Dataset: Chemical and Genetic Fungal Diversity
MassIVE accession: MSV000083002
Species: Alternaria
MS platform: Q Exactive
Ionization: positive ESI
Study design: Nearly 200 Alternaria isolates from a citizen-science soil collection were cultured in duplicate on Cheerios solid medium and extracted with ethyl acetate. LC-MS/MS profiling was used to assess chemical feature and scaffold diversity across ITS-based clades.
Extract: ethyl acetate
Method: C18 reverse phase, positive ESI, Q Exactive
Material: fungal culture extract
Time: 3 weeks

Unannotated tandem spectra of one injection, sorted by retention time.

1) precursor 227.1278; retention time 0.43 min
strong (>30%): 70.065 81.070 86.096 95.086 107.086 135.117 163.112 163.977 167.070 183.065 185.985 203.996 209.117 227.128

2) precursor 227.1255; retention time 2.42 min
strong (>30%): 165.088
medium (5-30%): 151.073 165.055 167.070 179.070 183.065 195.099
weak (<5%): 95.049 153.054 153.091 163.112 209.081 209.116 227.125

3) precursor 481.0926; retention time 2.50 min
strong (>30%): 310.107 311.115 481.093
medium (5-30%): 381.144
weak (<5%): 243.065 312.119 318.179

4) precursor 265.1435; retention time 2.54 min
strong (>30%): 102.091 120.081 125.006 127.021 135.081 159.117 161.096 168.078 175.075 187.112 201.127 203.107 247.133 265.144

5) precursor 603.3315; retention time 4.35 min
strong (>30%): 177.088 207.099 283.151
medium (5-30%): 163.073 165.088 195.099 225.109 239.125 253.141 269.136 301.162 315.178
weak (<5%): 208.102 284.154

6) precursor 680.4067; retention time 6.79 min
strong (>30%): 81.070 89.060 95.086 109.101 179.143 210.149 261.108 269.190 279.119 303.268 340.119 384.289 567.266 680.406

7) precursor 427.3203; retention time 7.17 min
strong (>30%): 69.070 71.049 81.070 95.086 133.101 214.108 267.174 409.313 427.326
medium (5-30%): 83.086 107.086 173.096 191.107 367.263

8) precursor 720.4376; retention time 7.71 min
strong (>30%): 690.428 720.439
medium (5-30%): 232.131 264.121 336.178 350.193 368.204 463.278 491.273 563.326 662.434 691.432
weak (<5%): 210.149 663.436

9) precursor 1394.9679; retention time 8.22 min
strong (>30%): 100.112 210.149 228.159 682.461 696.477
medium (5-30%): 200.164 224.164 242.175 328.211 342.227 555.363 569.378
weak (<5%): 211.152 455.311

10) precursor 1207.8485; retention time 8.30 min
strong (>30%): 100.112 210.149 224.164 228.159 696.477
medium (5-30%): 200.164 214.180 242.175 328.211 342.227 569.379 697.480
weak (<5%): 211.152 469.326

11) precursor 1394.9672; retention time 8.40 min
strong (>30%): 100.112 210.149 228.159 682.461 696.477
medium (5-30%): 200.164 224.164 242.175 328.211 342.227 555.363 569.378 683.465 697.480

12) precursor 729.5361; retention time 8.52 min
strong (>30%): 100.112 184.170 212.164
medium (5-30%): 210.149 213.168 228.159 312.217 439.316
weak (<5%): 101.115 185.173 200.165 211.152 224.164 229.163

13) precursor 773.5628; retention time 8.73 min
strong (>30%): 100.112 200.165 228.159
medium (5-30%): 184.073 210.149 229.163 328.212 455.312
weak (<5%): 86.096 101.115 201.168 212.164 214.144 456.315

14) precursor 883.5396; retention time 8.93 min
strong (>30%): 472.264 811.483 883.540
medium (5-30%): 400.206 402.222 418.217 454.253 473.268 526.311 579.301 593.317 739.425 740.428 812.486

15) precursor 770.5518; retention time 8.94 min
strong (>30%): 100.112 200.165 228.159
medium (5-30%): 210.149 214.180 229.163 242.175 328.212 455.312
weak (<5%): 101.115 201.168 342.227

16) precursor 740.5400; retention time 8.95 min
strong (>30%): 100.112 184.170 212.164
medium (5-30%): 213.168 306.279
weak (<5%): 101.115 185.173 198.149 210.149 312.217 337.273 439.316

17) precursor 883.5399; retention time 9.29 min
strong (>30%): 472.264 811.483 883.540
medium (5-30%): 400.206 402.222 418.217 454.253 473.268 526.311 579.301 593.316 739.425 740.428 812.486

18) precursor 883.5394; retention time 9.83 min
strong (>30%): 472.264 811.482 883.539
medium (5-30%): 400.206 402.222 418.216 454.253 473.268 526.312 579.300 593.317 739.424 740.428 812.486

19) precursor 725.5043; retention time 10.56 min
strong (>30%): 100.112 210.149 228.160
medium (5-30%): 200.165 211.152 328.212 555.364 682.462
weak (<5%): 229.163 455.312 683.466

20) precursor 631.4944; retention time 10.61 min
strong (>30%): 418.250 474.313 530.376 586.438
medium (5-30%): 362.188 419.254 475.316 531.379 587.442 631.488
weak (<5%): 57.070 306.125 319.224 476.320

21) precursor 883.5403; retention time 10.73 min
strong (>30%): 472.264 811.482 883.538
medium (5-30%): 400.206 402.222 418.217 454.253 473.267 579.300 593.316 649.342 739.425 740.423 812.486

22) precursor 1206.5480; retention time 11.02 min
strong (>30%): 706.206 777.255
medium (5-30%): 294.050 365.979 535.090 707.209 778.258
weak (<5%): 366.985 420.026 559.089 705.200 734.236 759.245 776.260

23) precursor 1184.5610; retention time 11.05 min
strong (>30%): 412.157 484.214 501.217 755.273 841.443 912.494 913.497
medium (5-30%): 430.167 502.223 525.241 540.096 684.223 842.446 894.482

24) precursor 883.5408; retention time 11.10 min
strong (>30%): 472.264 811.483 883.539
medium (5-30%): 400.206 402.222 418.217 454.253 473.268 526.312 579.301 593.316 739.426 740.428 812.486

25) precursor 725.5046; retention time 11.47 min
strong (>30%): 100.112 210.149 228.159 685.434
medium (5-30%): 200.165 211.152 328.212 555.364 682.462
weak (<5%): 60.081 229.163 455.312 683.466

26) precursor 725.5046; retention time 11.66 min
strong (>30%): 100.112 210.149 228.160
medium (5-30%): 200.165 211.152 328.212 555.363 682.462
weak (<5%): 182.154 229.163 428.264 455.311 683.463 685.434

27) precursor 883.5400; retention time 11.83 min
strong (>30%): 472.264 811.482 883.539
medium (5-30%): 400.206 402.222 418.216 433.191 454.253 473.268 526.310 579.301 593.318 739.426 812.487

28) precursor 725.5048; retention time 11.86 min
strong (>30%): 100.112 210.149 228.159
medium (5-30%): 200.165 211.152 328.212 555.364 682.463
weak (<5%): 229.163 428.263 455.312 683.466

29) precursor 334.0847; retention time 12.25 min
strong (>30%): 270.042 288.053 293.058 334.085
medium (5-30%): 158.974 252.031 294.061 311.069
weak (<5%): 176.985 271.045 287.057 289.056

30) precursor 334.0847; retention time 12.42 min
strong (>30%): 270.042 288.053 293.058
medium (5-30%): 158.974 252.031 289.056 294.061 311.069 334.085
weak (<5%): 176.985 271.045 312.072
